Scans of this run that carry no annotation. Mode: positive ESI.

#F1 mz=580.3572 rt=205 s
116.966; 8
134.981; 3
184.073; 3
195.036; 100
524.365; 5
539.222; 3
580.357; 10

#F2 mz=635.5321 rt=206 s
59.062; 15
195.036; 4
259.289; 3
355.211; 5
373.219; 1
575.335; 1
593.445; 3
617.320; 1
618.209; 3
635.536; 100

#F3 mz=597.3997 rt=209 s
195.037; 3
219.175; 100
281.250; 4
524.311; 3
544.483; 6
562.491; 19
580.369; 5
580.395; 2
580.502; 7
597.403; 71

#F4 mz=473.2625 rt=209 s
59.063; 40
152.986; 7
195.034; 19
195.043; 4
237.083; 2
279.087; 27
473.265; 100

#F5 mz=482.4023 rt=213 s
89.059; 13
133.087; 9
177.113; 8
283.175; 53
341.020; 8
431.101; 11
447.112; 8
465.130; 7
465.376; 23
482.402; 100

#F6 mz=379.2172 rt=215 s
149.021; 18
214.952; 36
233.182; 9
251.198; 15
258.964; 18
308.218; 34
326.234; 71
344.243; 21
362.249; 100
379.221; 40

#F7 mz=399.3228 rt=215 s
59.063; 98
101.094; 11
199.070; 26
256.965; 12
296.294; 20
299.160; 64
338.965; 30
381.313; 32
382.346; 26
399.324; 100

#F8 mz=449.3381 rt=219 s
59.063; 55
117.001; 4
195.033; 7
261.217; 4
279.227; 10
297.236; 5
343.010; 5
432.304; 2
432.335; 9
449.342; 100

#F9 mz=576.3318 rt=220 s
119.086; 24
133.066; 5
263.123; 4
397.203; 15
411.179; 10
531.273; 100
541.457; 9
559.386; 5
559.456; 8
576.328; 74

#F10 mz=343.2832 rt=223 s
71.087; 2
73.029; 2
101.024; 16
119.035; 10
240.235; 13
298.311; 100
343.284; 13

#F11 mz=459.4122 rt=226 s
59.063; 100
323.228; 53
325.217; 30
339.023; 24
339.235; 36
357.260; 31
397.276; 26
399.235; 39
399.273; 33
459.411; 95

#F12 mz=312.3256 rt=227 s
60.089; 1
88.077; 1
118.085; 8
158.151; 1
193.135; 1
221.119; 1
256.263; 16
295.191; 3
295.207; 1
312.327; 100

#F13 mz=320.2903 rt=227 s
98.977; 7
158.999; 3
303.135; 12
320.288; 100

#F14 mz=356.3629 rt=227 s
59.063; 100
249.187; 3
253.137; 18
298.313; 19
303.302; 5
321.175; 4
325.321; 8
339.291; 12
339.351; 14
356.361; 59

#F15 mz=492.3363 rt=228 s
116.970; 17
195.035; 84
251.042; 21
307.106; 24
307.123; 13
341.029; 8
363.170; 63
419.231; 67
475.293; 100
492.339; 69

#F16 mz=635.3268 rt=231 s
59.064; 3
163.112; 3
219.173; 5
335.167; 2
361.102; 3
467.140; 12
514.923; 2
523.200; 16
579.267; 21
635.326; 100

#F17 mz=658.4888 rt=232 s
133.066; 3
133.085; 1
177.091; 26
459.258; 4
459.276; 1
598.414; 4
623.435; 1
641.393; 1
641.489; 1
658.488; 100

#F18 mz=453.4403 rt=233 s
59.063; 48
89.063; 9
239.152; 10
240.155; 18
259.061; 11
418.340; 12
418.371; 15
435.326; 20
436.368; 25
453.441; 100

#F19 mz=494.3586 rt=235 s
195.039; 2
322.347; 31
340.352; 17
364.174; 2
374.263; 3
420.328; 5
434.304; 4
476.349; 11
477.286; 6
494.360; 100

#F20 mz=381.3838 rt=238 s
59.064; 24
109.102; 28
200.975; 53
215.755; 27
238.992; 38
260.944; 100
269.141; 41
328.238; 67
364.266; 47
364.305; 55

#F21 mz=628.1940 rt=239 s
223.063; 23
266.999; 15
281.050; 18
297.081; 8
341.017; 16
355.069; 88
371.101; 100
429.087; 14
445.120; 27
628.191; 53

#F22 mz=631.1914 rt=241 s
355.073; 19
356.071; 42
357.067; 44
358.069; 59
371.103; 19
372.102; 51
373.100; 56
374.100; 61
448.120; 23
631.194; 100

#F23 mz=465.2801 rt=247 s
59.062; 41
74.097; 10
195.038; 7
447.408; 5
448.113; 24
465.278; 100

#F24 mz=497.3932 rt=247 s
59.063; 75
184.073; 33
283.174; 18
377.067; 18
415.271; 15
437.323; 15
462.399; 18
479.334; 27
480.386; 22
497.398; 100

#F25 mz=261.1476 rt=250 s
98.978; 100
99.980; 19
113.066; 12
140.002; 15
141.003; 34
158.995; 16
159.970; 42
159.999; 36
160.037; 15
261.144; 35

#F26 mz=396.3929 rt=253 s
59.063; 100
101.063; 10
113.133; 5
149.023; 56
249.084; 7
261.149; 6
361.350; 4
379.209; 20
379.357; 4
396.396; 39

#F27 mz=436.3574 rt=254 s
71.088; 3
113.134; 7
149.023; 100
167.033; 17
261.147; 6
278.215; 4
279.158; 15
376.289; 6
391.284; 98
419.308; 6

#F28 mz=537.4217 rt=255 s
59.063; 22
116.965; 3
195.036; 12
417.150; 2
477.299; 2
477.315; 2
477.336; 2
479.395; 2
495.030; 2
537.424; 100

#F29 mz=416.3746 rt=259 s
199.071; 17
299.165; 27
311.298; 7
336.311; 8
371.316; 7
381.335; 13
399.214; 7
399.251; 94
399.333; 54
416.375; 100

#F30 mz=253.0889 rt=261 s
59.063; 42
88.937; 3
114.953; 2
116.968; 66
134.980; 6
152.990; 3
195.037; 100
253.091; 12

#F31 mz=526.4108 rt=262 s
89.060; 2
133.064; 13
133.085; 5
177.091; 76
327.189; 32
509.398; 7
526.416; 100

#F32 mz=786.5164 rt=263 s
59.063; 7
184.073; 12
449.332; 1
449.365; 1
486.254; 1
555.973; 1
726.479; 1
741.445; 2
768.543; 7
786.515; 100

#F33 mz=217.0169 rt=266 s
55.056; 8
83.053; 8
98.976; 5
111.045; 8
129.058; 4
144.974; 4
155.070; 22
173.082; 22
175.987; 22
217.020; 100

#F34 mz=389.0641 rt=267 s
116.968; 29
134.979; 3
195.036; 100
329.012; 2
371.054; 21
389.068; 6

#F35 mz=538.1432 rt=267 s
207.033; 41
209.011; 5
223.064; 100
225.042; 14
281.051; 76
297.083; 10
299.062; 25
503.105; 12
521.117; 38
538.141; 22

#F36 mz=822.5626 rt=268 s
184.073; 23
804.551; 100
822.558; 86

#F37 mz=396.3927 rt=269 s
59.063; 100
101.061; 7
113.133; 4
149.023; 46
249.080; 5
261.147; 4
379.212; 18
379.246; 5
379.322; 4
396.393; 41

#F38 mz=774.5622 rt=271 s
184.073; 24
756.550; 100
774.558; 66

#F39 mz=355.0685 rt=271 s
135.116; 2
266.998; 7
303.303; 6
321.314; 11
338.341; 100
355.070; 15

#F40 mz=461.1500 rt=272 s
59.063; 13
149.063; 21
177.055; 34
233.121; 13
267.007; 14
355.063; 16
364.355; 22
419.351; 100
443.339; 16
443.355; 65

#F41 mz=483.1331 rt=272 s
177.090; 4
178.095; 6
209.028; 2
283.160; 11
360.067; 3
374.095; 5
376.077; 2
376.098; 3
423.335; 2
483.132; 100

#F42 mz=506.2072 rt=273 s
147.025; 10
195.035; 45
321.029; 38
377.098; 21
433.152; 41
465.177; 30
465.194; 28
489.201; 16
489.227; 29
506.205; 100

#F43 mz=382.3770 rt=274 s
59.064; 30
87.047; 27
101.062; 25
115.078; 25
231.160; 54
261.170; 26
324.335; 39
347.215; 34
347.247; 100
365.236; 62

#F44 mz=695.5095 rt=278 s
59.065; 1
338.339; 11
339.332; 1
356.938; 1
512.438; 18
580.531; 12
636.432; 30
660.440; 1
678.459; 1
695.505; 100

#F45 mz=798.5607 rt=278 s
184.073; 23
780.551; 100
798.558; 66

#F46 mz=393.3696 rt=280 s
67.057; 23
109.103; 100
149.026; 52
150.030; 32
151.030; 21
168.039; 9
310.987; 44
340.216; 27
376.261; 74
393.373; 99

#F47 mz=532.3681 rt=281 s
116.968; 10
134.977; 2
195.036; 100
532.370; 16

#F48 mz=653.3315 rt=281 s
353.191; 6
361.082; 3
401.208; 8
447.165; 20
447.187; 4
597.155; 4
608.331; 6
636.312; 3
636.549; 9
653.335; 100

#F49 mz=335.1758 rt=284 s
208.137; 21
213.171; 11
215.157; 16
223.051; 36
243.174; 34
256.980; 12
271.202; 100
279.122; 18
283.146; 49
295.141; 19

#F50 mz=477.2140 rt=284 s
213.162; 3
215.143; 9
223.052; 11
271.206; 15
279.116; 23
305.035; 12
335.178; 53
361.096; 35
417.159; 100
477.218; 4

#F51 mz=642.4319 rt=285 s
385.293; 9
505.349; 11
512.189; 12
513.198; 9
568.257; 6
569.253; 10
624.309; 4
625.318; 100
625.418; 25
642.428; 5

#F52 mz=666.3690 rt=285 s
335.176; 2
433.155; 3
453.121; 3
509.185; 13
565.248; 8
621.311; 100
666.368; 89

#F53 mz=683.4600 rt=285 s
509.182; 13
510.187; 21
511.199; 12
566.248; 8
567.248; 14
621.307; 14
622.314; 59
623.314; 100
624.428; 8
683.452; 18

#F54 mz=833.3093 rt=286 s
184.071; 10
219.174; 26
417.160; 100
592.266; 46
622.316; 12
704.380; 38
719.569; 16
770.508; 82
815.563; 15
816.547; 35

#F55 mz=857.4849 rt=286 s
195.036; 24
219.175; 4
237.083; 100
275.086; 4
361.095; 4
579.264; 7
643.283; 5
737.252; 13
797.426; 41
857.485; 35

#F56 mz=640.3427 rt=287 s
336.181; 4
454.125; 5
455.128; 6
510.188; 17
511.191; 29
566.250; 7
567.253; 27
622.312; 7
623.313; 100
640.341; 15

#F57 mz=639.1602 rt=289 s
335.178; 10
336.181; 11
453.122; 10
454.126; 12
509.184; 26
510.187; 31
565.247; 14
566.249; 39
621.309; 21
622.310; 100

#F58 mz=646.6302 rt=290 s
279.115; 25
280.118; 25
336.182; 20
398.063; 25
453.119; 37
454.122; 60
509.184; 50
510.184; 100
566.241; 48
622.315; 78

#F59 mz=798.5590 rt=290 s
184.074; 29
738.246; 3
780.548; 100
798.559; 86

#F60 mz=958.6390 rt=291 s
335.177; 2
338.341; 6
509.186; 8
565.243; 11
621.308; 100
958.639; 44

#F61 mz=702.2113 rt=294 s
223.064; 12
281.051; 17
341.017; 28
355.071; 62
371.101; 62
429.089; 46
445.120; 45
643.294; 19
644.295; 26
702.213; 100

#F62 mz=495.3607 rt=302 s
59.064; 3
125.061; 10
153.055; 26
169.049; 4
195.034; 7
363.328; 7
419.351; 100
436.311; 2
459.311; 3
495.365; 74

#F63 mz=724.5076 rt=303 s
653.218; 2
667.199; 2
683.230; 100
707.425; 2
724.510; 42

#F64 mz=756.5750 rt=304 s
184.073; 11
297.258; 6
327.301; 9
339.307; 7
395.367; 7
545.511; 85
597.498; 6
738.487; 6
738.512; 17
756.567; 100

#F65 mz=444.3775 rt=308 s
59.065; 22
121.069; 14
250.162; 4
299.163; 7
347.307; 8
371.245; 8
409.378; 3
427.296; 41
427.352; 50
444.382; 100

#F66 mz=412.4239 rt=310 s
59.063; 97
117.092; 31
175.131; 22
217.023; 19
232.985; 25
310.979; 29
352.029; 31
395.225; 22
395.265; 100
395.389; 38

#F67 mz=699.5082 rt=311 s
119.085; 5
184.073; 16
385.294; 7
514.452; 11
515.462; 16
516.468; 49
520.376; 6
639.450; 23
640.454; 100
654.445; 5

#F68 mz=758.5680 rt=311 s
184.073; 17
514.454; 1
515.461; 3
638.444; 1
639.450; 8
697.524; 4
698.529; 35
706.504; 1
740.542; 1
758.563; 100

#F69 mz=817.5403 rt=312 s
163.111; 6
219.174; 13
470.230; 6
576.271; 15
632.331; 24
688.394; 51
744.458; 16
757.532; 5
800.523; 9
817.552; 100

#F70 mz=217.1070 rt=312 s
55.056; 13
83.052; 13
98.976; 18
111.043; 17
115.967; 13
143.969; 10
155.070; 41
173.083; 37
175.986; 25
217.108; 100

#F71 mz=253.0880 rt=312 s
59.063; 44
88.936; 2
116.968; 61
134.978; 6
152.989; 3
195.036; 100
253.090; 15

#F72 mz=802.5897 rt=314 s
184.073; 19
608.466; 3
784.581; 100
802.590; 60

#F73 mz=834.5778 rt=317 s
184.074; 4
236.239; 17
264.269; 9
474.470; 13
492.477; 89
510.485; 16
654.522; 6
774.514; 15
775.514; 3
816.583; 100

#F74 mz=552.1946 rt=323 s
207.033; 16
223.064; 33
266.999; 22
281.052; 43
341.018; 21
355.070; 91
371.102; 100
429.088; 19
445.119; 36
552.196; 52

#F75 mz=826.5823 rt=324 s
184.073; 21
808.581; 100
826.594; 81

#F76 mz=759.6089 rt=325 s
184.073; 39
701.556; 100

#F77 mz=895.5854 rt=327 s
184.073; 15
701.556; 100
895.584; 21

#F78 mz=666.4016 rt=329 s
415.184; 3
621.345; 100
631.485; 3
649.342; 13

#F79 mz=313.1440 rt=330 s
59.060; 17
91.056; 48
118.091; 4
119.092; 7
124.082; 7
137.062; 10
149.024; 100
205.085; 35

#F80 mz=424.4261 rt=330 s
59.063; 100
230.248; 14
239.148; 36
355.251; 13
364.260; 21
407.275; 8
407.317; 8
407.336; 18
407.392; 8
424.429; 60

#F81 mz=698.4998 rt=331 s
119.086; 11
267.268; 1
385.299; 2
413.326; 2
515.339; 1
515.366; 1
519.369; 4
533.380; 2
653.440; 28
698.498; 100

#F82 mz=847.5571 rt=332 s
195.035; 19
219.173; 18
401.194; 14
552.346; 27
718.411; 6
770.508; 38
787.520; 34
787.556; 6
830.531; 27
847.553; 100

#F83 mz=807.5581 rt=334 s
184.073; 12
185.076; 3
469.365; 4
470.366; 4
523.262; 3
538.341; 2
551.348; 2
622.440; 2
651.441; 3
807.558; 100

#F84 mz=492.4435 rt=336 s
251.047; 22
289.180; 13
307.104; 22
363.172; 61
419.234; 37
429.370; 100
447.349; 52
447.370; 13
475.293; 76
492.440; 82

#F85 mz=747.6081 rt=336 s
184.074; 45
671.548; 2
689.559; 100
747.599; 42

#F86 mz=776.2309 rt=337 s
281.050; 14
341.016; 15
355.069; 34
371.103; 36
429.089; 19
445.118; 18
503.106; 12
593.453; 8
741.196; 13
776.228; 100

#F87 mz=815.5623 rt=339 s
116.968; 3
184.073; 9
195.036; 29
219.175; 56
233.190; 27
756.546; 3
757.546; 20
797.612; 5
798.539; 4
815.564; 100

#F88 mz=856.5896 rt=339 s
59.064; 4
184.075; 7
577.513; 4
578.531; 6
579.529; 21
796.506; 2
798.569; 10
838.631; 3
839.558; 3
856.583; 100

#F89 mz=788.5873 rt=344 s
184.073; 15
594.482; 3
730.534; 100
788.586; 20

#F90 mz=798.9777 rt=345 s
184.071; 100
184.080; 22
219.184; 24

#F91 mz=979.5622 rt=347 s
116.968; 7
195.035; 100
196.039; 13
785.600; 4
806.495; 3
806.518; 4
979.556; 65

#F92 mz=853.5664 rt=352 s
184.074; 21
579.529; 16
648.516; 7
669.477; 10
670.489; 100
781.544; 7
794.480; 88
794.555; 9
795.560; 34
835.604; 31

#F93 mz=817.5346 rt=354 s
179.109; 9
184.074; 8
219.175; 41
632.325; 4
688.385; 4
688.411; 4
744.456; 13
758.554; 13
759.564; 57
817.542; 100

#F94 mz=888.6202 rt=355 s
184.074; 9
627.526; 3
628.536; 17
830.566; 100
888.616; 22

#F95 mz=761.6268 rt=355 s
184.074; 27
703.573; 100
761.620; 12

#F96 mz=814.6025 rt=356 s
184.074; 13
756.552; 100
814.600; 14

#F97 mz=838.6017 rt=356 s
184.074; 11
780.553; 100
838.606; 15

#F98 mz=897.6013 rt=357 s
184.074; 20
703.573; 100
897.596; 19

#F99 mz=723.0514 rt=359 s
502.496; 9
503.504; 3
520.506; 8
521.518; 3
682.450; 3
683.454; 4
693.007; 2
693.511; 8
694.012; 2
723.048; 100

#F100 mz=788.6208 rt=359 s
184.073; 21
361.271; 1
603.531; 3
647.501; 12
730.537; 4
770.613; 1
780.557; 1
788.624; 100

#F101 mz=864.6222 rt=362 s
184.073; 10
806.568; 100
864.620; 19

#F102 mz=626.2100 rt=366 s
223.063; 17
281.051; 100
297.083; 44
341.018; 12
355.070; 13
369.122; 22
429.089; 17
445.119; 17
519.136; 32
626.215; 60

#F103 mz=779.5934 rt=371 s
184.073; 87
185.077; 12
720.476; 8
729.587; 8
732.550; 61
733.555; 100
734.557; 72
735.562; 20
751.564; 8
752.568; 10

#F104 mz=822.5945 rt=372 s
184.074; 19
763.458; 1
764.556; 31
806.564; 1
807.557; 1
819.962; 1
820.582; 1
822.596; 100

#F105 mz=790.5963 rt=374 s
184.074; 25
369.351; 6
404.387; 2
649.514; 2
732.554; 100
757.565; 2

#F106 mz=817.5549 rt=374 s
184.073; 36
185.078; 4
645.477; 10
759.572; 39
769.478; 13
806.565; 100
807.564; 24
808.577; 28
809.576; 26
810.588; 18

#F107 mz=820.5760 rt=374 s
184.075; 11
185.078; 1
637.447; 1
733.575; 1
761.447; 11
762.607; 1
806.570; 1
817.589; 1
817.643; 1
820.569; 100

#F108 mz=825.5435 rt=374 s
184.073; 11
478.327; 15
550.334; 11
766.523; 3
767.578; 11
806.542; 4
806.578; 14
807.558; 3
808.574; 18
825.544; 100

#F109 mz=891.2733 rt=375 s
184.075; 17
645.492; 13
645.520; 8
769.488; 12
828.533; 10
832.581; 19
833.577; 100
833.616; 26
874.526; 11
891.281; 91

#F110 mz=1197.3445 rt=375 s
184.073; 8
782.567; 52
783.573; 11
804.555; 5
805.558; 3
806.567; 100
807.570; 16
828.556; 3
829.559; 3
1197.334; 5

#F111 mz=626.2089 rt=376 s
223.062; 21
266.999; 19
281.052; 35
297.083; 11
341.017; 24
355.070; 79
371.100; 100
429.086; 18
445.119; 38
626.216; 91

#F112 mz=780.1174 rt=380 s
184.073; 56
185.076; 7
597.484; 3
721.476; 3
758.566; 67
759.571; 100
760.573; 49

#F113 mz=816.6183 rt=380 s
184.073; 14
758.567; 100
816.618; 15

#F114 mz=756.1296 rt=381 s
125.002; 3
184.074; 100
185.078; 5
496.343; 2
734.585; 2
752.592; 2
753.599; 4

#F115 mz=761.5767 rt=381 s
125.000; 1
184.074; 27
185.077; 12
186.078; 9
187.081; 1
759.133; 1
761.575; 100

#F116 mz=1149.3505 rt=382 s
184.073; 9
758.568; 100
759.570; 13
780.546; 3
781.548; 3
782.567; 48
783.571; 5
1149.337; 2

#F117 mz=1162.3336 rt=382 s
184.073; 11
758.567; 100
759.568; 26
760.569; 4
782.562; 27
783.571; 20
784.574; 7
806.561; 3
808.581; 43
809.586; 5

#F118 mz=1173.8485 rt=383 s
758.566; 100
759.570; 23
780.547; 28
781.554; 15
782.565; 70
783.570; 24
806.558; 17
808.580; 42
830.561; 15
1173.838; 20

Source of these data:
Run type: pooled QC
Method: positive mode
Data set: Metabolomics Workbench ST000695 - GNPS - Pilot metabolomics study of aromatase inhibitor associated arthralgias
